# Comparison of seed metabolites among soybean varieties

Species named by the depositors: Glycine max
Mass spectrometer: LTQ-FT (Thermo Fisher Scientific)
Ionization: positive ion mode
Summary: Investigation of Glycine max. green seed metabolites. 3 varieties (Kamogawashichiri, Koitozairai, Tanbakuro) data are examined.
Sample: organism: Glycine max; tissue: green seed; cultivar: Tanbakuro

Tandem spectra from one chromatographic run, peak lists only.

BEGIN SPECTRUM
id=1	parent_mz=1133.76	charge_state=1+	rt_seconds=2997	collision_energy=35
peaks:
1043.59|3
1044.54|3
1101.47|100
1102.56|45
END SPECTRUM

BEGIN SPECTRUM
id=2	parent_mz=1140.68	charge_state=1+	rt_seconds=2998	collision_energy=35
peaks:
914.43|2
1010.57|5
1011.65|3
1054.75|3
1081.61|100
1082.68|50
1083.70|22
1084.78|8
1111.79|3
1121.64|41
1122.67|20
1123.69|8
1124.80|2
END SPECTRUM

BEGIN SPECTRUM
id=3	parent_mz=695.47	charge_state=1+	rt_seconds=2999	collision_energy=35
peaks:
317.32|3
595.62|4
597.45|100
598.53|26
677.43|2
END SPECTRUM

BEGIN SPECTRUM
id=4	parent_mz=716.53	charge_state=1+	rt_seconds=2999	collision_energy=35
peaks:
573.51|9
575.47|100
576.60|37
697.29|3
END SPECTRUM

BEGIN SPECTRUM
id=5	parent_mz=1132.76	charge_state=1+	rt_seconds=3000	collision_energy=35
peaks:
665.47|3
1043.54|5
1083.61|2
1101.42|100
1102.62|3
END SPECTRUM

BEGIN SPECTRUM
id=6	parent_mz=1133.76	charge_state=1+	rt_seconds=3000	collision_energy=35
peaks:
665.37|2
1043.54|3
1044.57|2
1101.48|100
1102.55|49
END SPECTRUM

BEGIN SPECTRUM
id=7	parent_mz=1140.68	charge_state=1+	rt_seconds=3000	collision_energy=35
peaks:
1010.59|3
1011.61|2
1053.72|4
1081.62|100
1082.66|55
1083.69|23
1084.79|6
1111.69|3
1121.66|36
1122.69|23
1123.77|8
END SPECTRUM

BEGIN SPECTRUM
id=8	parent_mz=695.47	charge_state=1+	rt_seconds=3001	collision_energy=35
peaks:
317.30|2
523.55|2
595.51|4
597.47|100
598.62|24
677.34|4
END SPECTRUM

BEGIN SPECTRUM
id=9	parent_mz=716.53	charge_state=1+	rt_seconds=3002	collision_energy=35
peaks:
571.50|2
572.58|3
573.50|13
575.47|100
576.54|39
697.33|3
END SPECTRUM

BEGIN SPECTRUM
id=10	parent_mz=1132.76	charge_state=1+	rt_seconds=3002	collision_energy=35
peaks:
665.44|3
1043.39|4
1101.48|100
1102.55|2
END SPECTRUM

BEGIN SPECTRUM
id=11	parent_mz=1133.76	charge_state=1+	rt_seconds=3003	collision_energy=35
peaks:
1043.48|2
1101.45|100
1102.50|48
END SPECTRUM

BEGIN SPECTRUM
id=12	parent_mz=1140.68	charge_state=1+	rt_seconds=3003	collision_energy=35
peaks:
914.74|2
1010.57|4
1011.57|3
1053.66|3
1081.68|100
1082.70|52
1083.60|22
1084.61|6
1111.58|2
1121.69|32
1122.70|21
1123.63|9
1124.57|3
END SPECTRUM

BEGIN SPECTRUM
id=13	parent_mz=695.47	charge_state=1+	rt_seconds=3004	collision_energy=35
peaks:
317.35|3
595.55|5
597.45|100
598.55|26
677.44|2
END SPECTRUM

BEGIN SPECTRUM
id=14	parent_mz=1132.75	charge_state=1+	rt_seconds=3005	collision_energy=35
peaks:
665.33|4
1043.57|4
1101.47|100
1102.51|3
END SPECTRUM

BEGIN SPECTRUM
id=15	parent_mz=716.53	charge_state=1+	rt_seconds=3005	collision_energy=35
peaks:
571.60|3
573.41|9
575.47|100
576.53|36
697.50|3
END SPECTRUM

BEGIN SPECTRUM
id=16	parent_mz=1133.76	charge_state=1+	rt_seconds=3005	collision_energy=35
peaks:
665.38|2
1043.44|3
1101.47|100
1102.51|49
END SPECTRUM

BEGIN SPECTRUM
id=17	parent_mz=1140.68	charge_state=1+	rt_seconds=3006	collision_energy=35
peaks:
1010.55|5
1011.60|3
1053.72|4
1054.72|3
1081.66|100
1082.64|52
1083.66|25
1084.81|5
1111.59|3
1121.75|40
1122.70|25
1123.62|7
END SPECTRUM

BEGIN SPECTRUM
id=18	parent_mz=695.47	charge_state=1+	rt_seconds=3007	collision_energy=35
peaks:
523.47|2
579.50|2
595.51|4
597.44|100
598.62|26
677.38|3
END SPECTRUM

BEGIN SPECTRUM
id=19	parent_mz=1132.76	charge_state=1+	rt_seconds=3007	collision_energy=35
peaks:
1043.50|4
1101.46|100
1102.33|4
END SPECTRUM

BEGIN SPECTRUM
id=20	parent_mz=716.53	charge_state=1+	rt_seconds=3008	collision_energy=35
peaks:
573.55|12
575.42|100
576.48|32
603.52|2
697.41|4
END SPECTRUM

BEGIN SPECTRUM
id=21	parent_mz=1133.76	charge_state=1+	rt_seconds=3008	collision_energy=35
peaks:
1043.46|4
1101.49|100
1102.52|58
END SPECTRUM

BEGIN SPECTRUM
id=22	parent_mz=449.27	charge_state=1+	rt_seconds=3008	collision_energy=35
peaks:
169.13|7
187.07|3
245.35|5
263.31|4
337.33|100
338.44|4
431.10|27
END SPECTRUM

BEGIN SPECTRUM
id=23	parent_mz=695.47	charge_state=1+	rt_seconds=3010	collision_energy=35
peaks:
317.26|3
595.61|6
597.46|100
598.64|27
677.45|3
END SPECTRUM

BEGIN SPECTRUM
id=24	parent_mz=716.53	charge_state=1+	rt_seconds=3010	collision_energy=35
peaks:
571.49|3
573.42|11
575.51|100
576.50|28
END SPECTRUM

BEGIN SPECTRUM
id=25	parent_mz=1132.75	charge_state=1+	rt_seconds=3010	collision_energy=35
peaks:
665.40|3
1043.49|3
1101.43|100
1102.55|3
END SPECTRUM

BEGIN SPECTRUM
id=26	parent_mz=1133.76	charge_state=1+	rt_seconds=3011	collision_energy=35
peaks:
1043.51|2
1101.47|100
1102.52|51
END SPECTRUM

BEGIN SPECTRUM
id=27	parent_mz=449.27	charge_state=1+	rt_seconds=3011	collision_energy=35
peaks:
169.10|8
187.13|3
245.30|4
263.32|4
337.33|100
338.36|3
431.12|35
END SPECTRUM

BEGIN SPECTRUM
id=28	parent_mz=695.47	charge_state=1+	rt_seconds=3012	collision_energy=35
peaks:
317.49|4
595.50|5
597.51|100
598.55|27
677.42|4
END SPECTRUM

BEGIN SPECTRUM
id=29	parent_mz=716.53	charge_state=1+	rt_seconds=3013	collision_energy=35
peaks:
571.42|3
573.48|15
574.91|10
575.54|100
576.57|42
697.44|5
END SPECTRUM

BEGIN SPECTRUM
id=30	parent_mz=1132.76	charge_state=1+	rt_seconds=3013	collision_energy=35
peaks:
665.39|3
1043.56|5
1101.48|100
1102.40|3
END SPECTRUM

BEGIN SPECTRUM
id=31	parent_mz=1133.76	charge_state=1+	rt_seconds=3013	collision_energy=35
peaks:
1043.36|3
1044.35|3
1101.48|100
1102.49|49
END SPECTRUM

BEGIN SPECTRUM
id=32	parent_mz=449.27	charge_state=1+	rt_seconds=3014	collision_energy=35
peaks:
169.11|7
187.13|2
245.34|7
263.34|4
337.34|100
338.41|3
431.09|32
END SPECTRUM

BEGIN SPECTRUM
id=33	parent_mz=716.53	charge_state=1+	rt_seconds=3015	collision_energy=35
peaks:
571.45|3
572.85|5
573.53|13
574.82|10
575.50|100
576.60|38
END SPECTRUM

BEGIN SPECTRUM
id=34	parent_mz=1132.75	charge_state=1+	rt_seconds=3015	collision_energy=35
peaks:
665.26|3
1043.47|6
1100.81|5
1101.46|100
1102.41|6
END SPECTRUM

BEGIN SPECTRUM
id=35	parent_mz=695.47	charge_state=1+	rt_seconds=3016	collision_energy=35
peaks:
317.35|2
505.52|2
595.68|4
597.47|100
598.49|27
677.52|2
END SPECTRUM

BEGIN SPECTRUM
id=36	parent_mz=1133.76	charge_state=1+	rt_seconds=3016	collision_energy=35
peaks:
1043.39|3
1044.53|2
1101.46|100
1102.48|50
END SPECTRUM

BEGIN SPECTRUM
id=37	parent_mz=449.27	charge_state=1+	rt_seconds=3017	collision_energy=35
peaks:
169.01|8
187.13|3
245.30|5
263.36|5
337.30|100
338.32|3
431.14|32
END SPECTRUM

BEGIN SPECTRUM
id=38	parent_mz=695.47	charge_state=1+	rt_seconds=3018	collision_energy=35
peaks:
317.33|3
595.54|4
597.47|100
598.66|24
677.66|3
END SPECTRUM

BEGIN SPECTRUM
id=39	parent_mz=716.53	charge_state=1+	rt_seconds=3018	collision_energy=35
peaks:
571.34|3
573.41|13
575.49|100
576.57|36
END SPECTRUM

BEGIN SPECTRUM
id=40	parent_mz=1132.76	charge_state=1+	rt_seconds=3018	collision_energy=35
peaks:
665.42|3
1043.40|4
1083.67|2
1101.47|100
1102.51|4
END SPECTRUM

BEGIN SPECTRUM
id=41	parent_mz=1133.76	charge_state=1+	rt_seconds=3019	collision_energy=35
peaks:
665.39|3
1043.25|3
1044.48|3
1101.43|100
1102.50|48
END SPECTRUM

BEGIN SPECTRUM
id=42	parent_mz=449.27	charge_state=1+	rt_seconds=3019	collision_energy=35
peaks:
169.08|8
187.13|2
245.27|4
263.31|4
337.31|100
338.37|4
430.65|5
431.29|28
END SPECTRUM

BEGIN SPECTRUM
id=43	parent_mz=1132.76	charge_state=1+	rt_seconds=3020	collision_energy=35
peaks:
665.26|4
1043.46|5
1083.58|2
1101.48|100
1102.49|5
END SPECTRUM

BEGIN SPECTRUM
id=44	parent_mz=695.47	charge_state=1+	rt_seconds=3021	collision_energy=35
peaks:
317.45|3
595.73|4
597.53|100
598.54|26
677.53|3
END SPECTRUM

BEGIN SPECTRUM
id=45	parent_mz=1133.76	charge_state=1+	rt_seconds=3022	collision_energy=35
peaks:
665.23|2
1043.51|2
1101.46|100
1102.49|48
END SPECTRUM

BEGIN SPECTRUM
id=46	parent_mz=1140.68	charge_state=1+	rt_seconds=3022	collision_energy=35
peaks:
1010.61|5
1011.63|3
1053.69|5
1054.79|2
1081.63|100
1082.64|59
1083.67|25
1084.78|5
1111.74|3
1121.67|40
1122.67|23
1123.74|9
1124.74|3
END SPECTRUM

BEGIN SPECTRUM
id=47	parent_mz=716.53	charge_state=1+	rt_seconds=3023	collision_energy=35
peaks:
571.64|3
573.41|13
575.50|100
576.53|32
END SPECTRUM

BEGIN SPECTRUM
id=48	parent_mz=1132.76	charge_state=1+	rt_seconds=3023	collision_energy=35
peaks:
665.28|4
1043.57|4
1083.71|2
1101.49|100
1102.56|4
END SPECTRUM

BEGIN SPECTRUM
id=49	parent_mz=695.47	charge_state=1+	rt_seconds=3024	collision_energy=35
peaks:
317.31|2
523.39|3
595.61|7
597.43|100
598.49|29
677.48|3
END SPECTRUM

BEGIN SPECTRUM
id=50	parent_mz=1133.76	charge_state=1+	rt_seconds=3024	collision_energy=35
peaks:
666.41|2
1043.52|2
1044.70|2
1101.48|100
1102.46|50
END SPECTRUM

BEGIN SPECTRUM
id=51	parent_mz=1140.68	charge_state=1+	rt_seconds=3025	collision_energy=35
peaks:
1010.71|5
1011.74|3
1053.60|2
1081.65|100
1082.68|58
1083.67|23
1084.65|8
1121.68|39
1122.66|23
1123.70|9
1124.63|3
END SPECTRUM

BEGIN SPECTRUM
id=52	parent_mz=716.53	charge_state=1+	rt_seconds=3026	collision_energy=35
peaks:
571.50|3
573.54|8
575.51|100
576.60|36
END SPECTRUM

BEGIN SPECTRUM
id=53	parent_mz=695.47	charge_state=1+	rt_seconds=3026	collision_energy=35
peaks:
317.41|3
595.54|7
597.53|100
598.54|28
677.43|3
END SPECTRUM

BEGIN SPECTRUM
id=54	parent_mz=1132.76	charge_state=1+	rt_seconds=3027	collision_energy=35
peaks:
665.38|2
1043.51|6
1083.53|3
1101.46|100
1102.46|4
END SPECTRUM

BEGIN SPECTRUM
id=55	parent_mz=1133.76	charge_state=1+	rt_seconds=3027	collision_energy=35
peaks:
1043.49|3
1101.51|100
1102.49|44
END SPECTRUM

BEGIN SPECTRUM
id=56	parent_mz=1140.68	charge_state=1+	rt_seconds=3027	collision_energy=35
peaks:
1010.52|4
1053.70|3
1054.74|2
1081.60|100
1082.64|53
1083.66|23
1084.74|5
1111.69|3
1112.66|2
1121.65|43
1122.73|24
1123.78|11
1124.82|3
END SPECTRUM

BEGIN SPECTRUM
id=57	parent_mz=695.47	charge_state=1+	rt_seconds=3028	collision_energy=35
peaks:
317.33|5
523.54|3
595.49|8
597.50|100
598.55|28
677.47|3
END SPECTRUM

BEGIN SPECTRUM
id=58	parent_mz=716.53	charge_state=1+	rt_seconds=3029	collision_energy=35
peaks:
571.53|3
573.47|10
575.45|100
576.53|34
697.47|2
END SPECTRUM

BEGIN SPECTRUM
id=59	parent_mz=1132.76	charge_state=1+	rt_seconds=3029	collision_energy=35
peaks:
665.43|3
892.28|2
1043.46|5
1100.87|5
1101.49|100
1102.44|2
END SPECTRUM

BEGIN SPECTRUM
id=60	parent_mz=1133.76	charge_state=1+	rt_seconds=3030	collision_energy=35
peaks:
665.42|2
1043.38|2
1101.45|100
1102.61|52
END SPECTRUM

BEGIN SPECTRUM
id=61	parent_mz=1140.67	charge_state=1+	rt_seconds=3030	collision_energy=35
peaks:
1010.58|4
1011.61|3
1053.65|4
1054.72|2
1081.63|100
1082.61|60
1083.67|26
1084.73|4
1111.62|2
1121.68|40
1122.77|20
1123.74|9
1124.72|2
END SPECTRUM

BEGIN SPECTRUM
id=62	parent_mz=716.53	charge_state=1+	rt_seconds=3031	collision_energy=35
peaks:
573.51|12
574.93|13
575.56|100
576.55|36
END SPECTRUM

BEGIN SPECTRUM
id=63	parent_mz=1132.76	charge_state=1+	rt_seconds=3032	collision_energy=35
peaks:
665.36|2
1043.55|3
1100.89|6
1101.49|100
1102.48|4
END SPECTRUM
